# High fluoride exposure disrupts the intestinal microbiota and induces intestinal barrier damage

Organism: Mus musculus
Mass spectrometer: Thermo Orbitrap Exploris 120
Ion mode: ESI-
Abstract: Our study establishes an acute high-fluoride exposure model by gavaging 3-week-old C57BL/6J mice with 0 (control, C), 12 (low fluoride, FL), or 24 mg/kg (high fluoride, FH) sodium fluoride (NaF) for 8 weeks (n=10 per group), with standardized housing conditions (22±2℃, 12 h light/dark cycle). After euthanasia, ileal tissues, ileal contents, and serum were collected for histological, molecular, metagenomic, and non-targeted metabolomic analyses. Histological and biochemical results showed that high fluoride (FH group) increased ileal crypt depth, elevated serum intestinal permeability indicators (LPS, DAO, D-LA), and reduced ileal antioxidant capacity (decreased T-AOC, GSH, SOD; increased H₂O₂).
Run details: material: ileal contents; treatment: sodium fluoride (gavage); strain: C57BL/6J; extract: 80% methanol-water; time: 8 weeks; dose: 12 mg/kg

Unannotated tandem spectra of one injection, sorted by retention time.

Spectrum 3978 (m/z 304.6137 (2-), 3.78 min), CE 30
Mass, Intensity
79.9576, 3
80.9650, 32
96.9600, 5
223.1333, 50
304.6134, 100
512.2663, 3

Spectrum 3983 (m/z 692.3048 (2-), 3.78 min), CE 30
Mass, Intensity
544.2691, 27
544.7682, 14
565.2745, 5
616.2864, 13
616.7906, 9
625.2963, 54
625.7974, 33
957.5025, 29
958.5014, 13
1071.5341, 10
1089.5461, 31
1090.5424, 16
1233.5905, 41
1234.5873, 20
1293.6095, 100
1294.6134, 62
1295.6066, 8
1310.6060, 6

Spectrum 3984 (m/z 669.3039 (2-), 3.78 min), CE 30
Mass, Intensity
143.0344, 5
363.1802, 5
544.2698, 25
544.7704, 13
616.2846, 6
625.2955, 30
625.7974, 17
957.5054, 34
958.5055, 13
1071.5415, 11
1072.5306, 6
1089.5474, 40
1090.5448, 18
1233.5867, 40
1234.5895, 26
1293.6090, 100
1294.6127, 65
1295.5995, 8

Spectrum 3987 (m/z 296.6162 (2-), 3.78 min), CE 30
Mass, Intensity
74.0246, 1
79.9573, 1
80.9651, 2
96.9600, 3
235.1342, 1
296.6161, 100
304.1740, 1
386.7528, 1
496.2700, 2

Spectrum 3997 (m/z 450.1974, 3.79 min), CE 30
Mass, Intensity
61.9882, 100
125.8733, 4
160.8425, 4
387.2016, 47

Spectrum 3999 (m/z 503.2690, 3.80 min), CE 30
Mass, Intensity
55.9200, 3
503.2701, 100

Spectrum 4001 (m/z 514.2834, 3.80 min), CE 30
Mass, Intensity
513.2722, 1
514.0760, 1
514.2819, 100
514.4431, 1
514.4838, 1

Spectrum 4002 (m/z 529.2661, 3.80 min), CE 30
Mass, Intensity
58.9168, 1
58.9209, 7
447.2705, 1
529.2654, 100

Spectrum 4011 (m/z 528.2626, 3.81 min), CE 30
Mass, Intensity
446.2644, 1
528.2616, 100

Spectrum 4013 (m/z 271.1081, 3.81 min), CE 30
Mass, Intensity
271.0316, 1
271.0464, 1
271.1078, 100
271.1858, 1

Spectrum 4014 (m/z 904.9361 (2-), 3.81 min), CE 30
Mass, Intensity
500.2673, 100
501.2708, 19
1309.6033, 55
1310.6069, 28
1311.6061, 3

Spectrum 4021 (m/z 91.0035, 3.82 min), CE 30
Mass, Intensity
44.9981, 100

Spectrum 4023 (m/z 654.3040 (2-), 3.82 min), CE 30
Mass, Intensity
161.0452, 13
179.0555, 7
221.0663, 10
486.2457, 7
552.2667, 54
552.7679, 28
633.2935, 36
633.7945, 20
973.4995, 60
974.5015, 29
1087.5291, 19
1088.5342, 9
1105.5416, 100
1106.5437, 52
1249.5846, 38
1250.5845, 25
1263.5990, 11
1264.6064, 7

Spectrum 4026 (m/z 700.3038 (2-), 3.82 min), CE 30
Mass, Intensity
161.0462, 9
552.2667, 66
552.7693, 39
624.2866, 15
624.7947, 8
633.2932, 100
633.7946, 61
654.2911, 21
654.8006, 13
973.4968, 28
974.5064, 13
1087.5282, 11
1105.5402, 70
1106.5435, 32
1249.5795, 41
1250.5762, 16
1309.6007, 38
1310.6060, 27

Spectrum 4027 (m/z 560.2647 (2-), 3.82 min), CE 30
Mass, Intensity
131.0347, 16
471.2407, 100
471.7423, 47
537.2627, 3
560.2706, 5
811.4466, 46
812.4497, 17
1075.5302, 38
1076.5319, 20

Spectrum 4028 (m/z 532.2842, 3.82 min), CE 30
Mass, Intensity
59.0324, 1
124.0070, 1
166.0176, 1
532.2787, 100

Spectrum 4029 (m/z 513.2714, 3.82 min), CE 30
Mass, Intensity
56.9195, 1
57.0273, 1
57.0312, 4
113.0244, 1
175.0248, 1
257.0827, 1
319.1547, 1
337.0380, 6
338.0410, 1
391.6631, 1
392.1687, 1
433.1130, 1
513.2712, 100

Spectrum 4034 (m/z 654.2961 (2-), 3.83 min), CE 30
Mass, Intensity
161.0452, 12
221.0659, 11
552.2668, 49
552.7679, 25
610.2921, 9
633.2930, 35
633.7952, 22
973.4994, 55
974.5024, 25
1059.5345, 11
1087.5321, 18
1088.5277, 9
1105.5415, 100
1106.5443, 52
1249.5835, 39
1250.5820, 24
1263.5986, 18
1264.5994, 9

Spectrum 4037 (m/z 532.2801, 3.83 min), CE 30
Mass, Intensity
59.0324, 1
124.0071, 1
532.2790, 100

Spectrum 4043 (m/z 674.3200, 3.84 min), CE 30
Mass, Intensity
74.9200, 1
74.9259, 4
674.3184, 100

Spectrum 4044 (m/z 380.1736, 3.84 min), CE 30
Mass, Intensity
124.0070, 2
252.0540, 1
380.1732, 100

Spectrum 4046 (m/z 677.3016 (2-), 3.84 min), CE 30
Mass, Intensity
161.0451, 15
221.0658, 10
486.2467, 8
552.2665, 81
552.7682, 39
624.2868, 8
633.2931, 76
633.7936, 49
973.4996, 56
974.5029, 25
1087.5326, 20
1088.5397, 9
1105.5410, 100
1106.5435, 56
1249.5840, 45
1250.5780, 25
1309.5995, 44
1310.6113, 24

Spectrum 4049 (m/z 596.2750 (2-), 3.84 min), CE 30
Mass, Intensity
127.5097, 4
471.2407, 12
471.7437, 5
528.2621, 5
552.2662, 16
552.7683, 8
811.4471, 14
812.4486, 5
925.4769, 6
943.4885, 16
944.4902, 9
1087.5293, 21
1088.5310, 12
1147.5507, 100
1148.5540, 54
1149.5508, 4

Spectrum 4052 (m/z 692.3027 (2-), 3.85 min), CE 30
Mass, Intensity
161.0453, 9
544.2695, 75
544.7707, 40
616.2891, 14
616.7972, 9
625.2950, 100
625.7969, 55
646.3047, 20
646.8010, 8
957.5021, 33
958.5018, 15
1071.5420, 15
1089.5459, 72
1090.5494, 34
1233.5885, 35
1234.5872, 21
1293.6166, 39
1294.6083, 29

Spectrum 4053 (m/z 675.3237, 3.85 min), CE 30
Mass, Intensity
74.9260, 1
75.0375, 4
639.1424, 1
675.3228, 100

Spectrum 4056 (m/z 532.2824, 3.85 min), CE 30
Mass, Intensity
59.0324, 1
532.2777, 100

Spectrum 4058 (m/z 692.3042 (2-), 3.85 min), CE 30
Mass, Intensity
333.0064, 15
517.3182, 32
544.2692, 70
544.7699, 41
616.2911, 15
625.2958, 100
625.7963, 69
626.2961, 22
646.2963, 17
657.1431, 15
957.5057, 33
1071.5331, 16
1089.5475, 66
1090.5470, 41
1233.5885, 40
1234.5890, 21
1293.6060, 44
1294.6223, 27

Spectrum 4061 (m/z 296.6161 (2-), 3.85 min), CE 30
Mass, Intensity
79.9572, 1
80.9652, 1
96.9599, 3
296.6159, 100
496.2723, 3
497.2790, 1

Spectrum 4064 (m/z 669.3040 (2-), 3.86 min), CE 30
Mass, Intensity
143.0352, 6
161.0452, 13
544.2695, 68
544.7714, 33
616.2922, 8
625.2952, 73
625.7974, 48
957.5036, 51
958.5084, 21
1071.5277, 18
1072.5304, 7
1089.5469, 100
1090.5465, 53
1091.5531, 6
1233.5934, 44
1234.5837, 27
1293.6077, 43
1294.6158, 34

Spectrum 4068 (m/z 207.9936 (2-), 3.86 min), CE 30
Mass, Intensity
79.9572, 93
101.9408, 3
137.0244, 7
168.0153, 100
168.5171, 19
185.9992, 4
199.0070, 29
207.9937, 59
256.0725, 3
321.0063, 6
336.0298, 21
337.0345, 4

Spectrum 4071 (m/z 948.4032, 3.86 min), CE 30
Mass, Intensity
530.2774, 100
531.2803, 5

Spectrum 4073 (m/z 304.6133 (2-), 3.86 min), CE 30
Mass, Intensity
79.9571, 1
80.9650, 4
96.9599, 6
99.8307, 1
223.1333, 6
304.6134, 100
511.2575, 1
512.2643, 4
513.2783, 1
528.2513, 1
537.9639, 1

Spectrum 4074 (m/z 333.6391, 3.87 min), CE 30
Mass, Intensity
253.0499, 100
254.0534, 19

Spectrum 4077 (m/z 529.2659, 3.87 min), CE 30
Mass, Intensity
58.9166, 3
58.9208, 20
124.0072, 3
273.0762, 1
529.2656, 100

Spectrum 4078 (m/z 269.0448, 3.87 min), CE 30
Mass, Intensity
268.9684, 1
269.0446, 100
269.1042, 1
269.1212, 1

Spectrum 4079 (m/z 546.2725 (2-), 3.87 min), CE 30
Mass, Intensity
122.9758, 2
152.9957, 1
154.0620, 1
286.6031, 1
456.2341, 1
456.7369, 2
492.2435, 2
493.2398, 1
510.0346, 1
528.2673, 1
546.2726, 100
782.4336, 1

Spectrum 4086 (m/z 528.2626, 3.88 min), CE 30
Mass, Intensity
124.0072, 1
528.2615, 100

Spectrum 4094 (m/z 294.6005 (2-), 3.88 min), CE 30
Mass, Intensity
96.9599, 100
98.9558, 3
492.2411, 91
493.2447, 28
494.2432, 8

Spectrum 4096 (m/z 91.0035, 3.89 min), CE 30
Mass, Intensity
44.9981, 100

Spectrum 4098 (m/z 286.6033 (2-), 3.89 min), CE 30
Mass, Intensity
79.9574, 5
80.9651, 100
96.9599, 4
225.1502, 3
227.1283, 3
243.1595, 4
286.6031, 9
492.2412, 97
493.2450, 28

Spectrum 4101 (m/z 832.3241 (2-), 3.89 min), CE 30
Mass, Intensity
269.0448, 100
270.0482, 13
311.0553, 11
473.1076, 21
474.1107, 5
1147.5511, 92
1148.5540, 54
1149.5576, 18

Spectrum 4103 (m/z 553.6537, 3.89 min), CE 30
Mass, Intensity
96.9599, 55
268.0368, 4
269.0448, 100
270.0481, 15
311.0551, 11
492.2412, 51
493.2432, 11
510.2501, 5

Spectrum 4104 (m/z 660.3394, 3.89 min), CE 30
Mass, Intensity
73.3725, 4
660.3387, 100

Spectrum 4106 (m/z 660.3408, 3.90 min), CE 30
Mass, Intensity
73.3726, 4
660.3397, 100

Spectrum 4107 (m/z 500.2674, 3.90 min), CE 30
Mass, Intensity
353.1526, 3
500.2653, 100

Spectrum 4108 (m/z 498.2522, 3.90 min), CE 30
Mass, Intensity
55.3623, 4
498.2510, 100

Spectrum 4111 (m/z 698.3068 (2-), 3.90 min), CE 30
Mass, Intensity
150.1851, 4
179.0556, 5
221.0664, 9
263.0763, 3
633.2917, 3
1009.5009, 4
1291.5911, 7
1292.5963, 5
1309.6036, 4
1333.5988, 4
1334.5999, 3
1351.6150, 100
1352.6147, 63
1353.6057, 9

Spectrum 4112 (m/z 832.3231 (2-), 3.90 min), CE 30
Mass, Intensity
269.0449, 100
270.0480, 14
283.0605, 4
311.0550, 10
333.0070, 3
473.1077, 19
474.1120, 5
552.2657, 3
1147.5508, 92
1148.5543, 57
1149.5557, 15

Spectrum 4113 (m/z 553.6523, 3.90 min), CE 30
Mass, Intensity
96.9599, 65
269.0450, 100
270.0486, 16
311.0547, 10
492.2415, 58
493.2440, 13
510.2533, 8

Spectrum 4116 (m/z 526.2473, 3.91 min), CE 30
Mass, Intensity
78.9589, 2
113.0242, 1
122.9757, 1
124.0071, 4
152.9955, 10
153.9990, 2
155.0001, 1
171.0062, 1
193.0343, 1
351.0547, 2
437.2695, 1
438.2701, 2
439.2726, 2
447.1266, 1
452.2403, 1
526.2463, 100

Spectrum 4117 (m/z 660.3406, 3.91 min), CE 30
Mass, Intensity
78.9587, 30
113.0239, 26
152.9958, 99
171.0061, 78
241.2196, 23
269.0452, 60
570.1979, 100

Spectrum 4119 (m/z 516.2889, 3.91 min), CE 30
Mass, Intensity
269.0453, 2
516.2838, 100

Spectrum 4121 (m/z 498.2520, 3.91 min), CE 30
Mass, Intensity
79.9574, 4
96.9599, 6
125.0701, 6
154.0623, 3
187.1084, 7
213.0878, 4
353.1531, 100
354.1560, 6
371.1647, 10
492.2447, 5

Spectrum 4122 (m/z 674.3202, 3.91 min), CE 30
Mass, Intensity
74.9260, 4
269.0454, 1
498.2880, 12
499.2922, 1
639.1383, 1
674.3197, 100

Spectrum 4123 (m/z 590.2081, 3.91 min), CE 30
Mass, Intensity
510.2516, 100
511.2555, 6

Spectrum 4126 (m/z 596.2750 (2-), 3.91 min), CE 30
Mass, Intensity
131.0349, 11
161.0452, 12
471.2408, 66
471.7422, 29
528.2635, 10
543.2637, 8
552.2667, 91
552.7683, 41
811.4467, 46
812.4482, 16
925.4774, 14
926.4778, 6
943.4881, 100
944.4910, 42
1087.5302, 53
1088.5314, 27
1147.5508, 70
1148.5575, 34

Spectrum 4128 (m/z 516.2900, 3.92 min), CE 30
Mass, Intensity
57.3661, 3
516.2838, 100

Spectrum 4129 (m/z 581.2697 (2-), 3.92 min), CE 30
Mass, Intensity
131.0346, 10
161.0455, 12
269.0448, 6
456.2355, 63
456.7370, 27
514.2832, 9
537.2615, 79
537.7629, 36
781.4350, 44
782.4360, 14
895.4611, 13
896.4686, 7
913.4775, 100
914.4807, 46
1057.5195, 52
1058.5194, 29
1117.5406, 75
1118.5437, 48

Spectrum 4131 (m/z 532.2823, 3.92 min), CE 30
Mass, Intensity
59.0324, 1
532.2789, 100

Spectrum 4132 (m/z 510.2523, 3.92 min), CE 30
Mass, Intensity
152.9961, 1
510.2511, 100

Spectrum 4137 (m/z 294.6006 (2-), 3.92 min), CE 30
Mass, Intensity
96.9599, 100
98.9559, 13
296.1105, 12
296.6160, 14
492.2412, 21
493.2445, 84
494.2428, 29
495.2437, 5

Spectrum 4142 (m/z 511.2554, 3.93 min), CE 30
Mass, Intensity
56.9197, 3
113.0242, 1
152.9957, 1
511.2549, 100

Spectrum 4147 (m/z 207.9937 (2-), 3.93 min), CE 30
Mass, Intensity
79.9572, 100
137.0241, 9
168.0153, 81
168.5172, 11
199.0066, 32
207.9936, 57
256.0725, 3
321.0067, 5
336.0302, 34
337.0319, 5

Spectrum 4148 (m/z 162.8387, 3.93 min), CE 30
Mass, Intensity
59.0138, 1
74.0327, 1
91.0552, 2
119.0501, 2
162.8387, 100

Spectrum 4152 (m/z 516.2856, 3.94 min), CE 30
Mass, Intensity
57.3663, 3
57.4731, 3
57.4771, 21
516.2854, 100

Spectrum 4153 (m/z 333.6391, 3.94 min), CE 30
Mass, Intensity
253.0499, 100
254.0533, 19

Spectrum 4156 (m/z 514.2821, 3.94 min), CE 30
Mass, Intensity
514.0803, 1
514.1257, 1
514.2819, 100
514.4427, 1
514.4831, 1

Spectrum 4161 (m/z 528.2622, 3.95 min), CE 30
Mass, Intensity
528.0515, 1
528.0941, 1
528.2617, 100
528.4287, 1
528.4702, 1

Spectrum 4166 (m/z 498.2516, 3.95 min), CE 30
Mass, Intensity
70.8877, 1
80.9651, 2
96.9602, 1
152.9957, 1
171.0051, 1
180.0035, 1
323.0450, 1
435.1942, 1
498.2518, 100

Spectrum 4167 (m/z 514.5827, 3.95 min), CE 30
Mass, Intensity
514.0797, 1
514.2823, 100
514.4431, 1
514.4832, 1

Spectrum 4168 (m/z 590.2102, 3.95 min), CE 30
Mass, Intensity
510.2516, 100
511.2548, 6

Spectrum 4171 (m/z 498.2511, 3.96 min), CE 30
Mass, Intensity
55.3623, 4
498.2513, 100

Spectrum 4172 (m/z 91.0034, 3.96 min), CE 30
Mass, Intensity
44.9981, 100

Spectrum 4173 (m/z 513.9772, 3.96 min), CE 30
Mass, Intensity
57.1436, 100
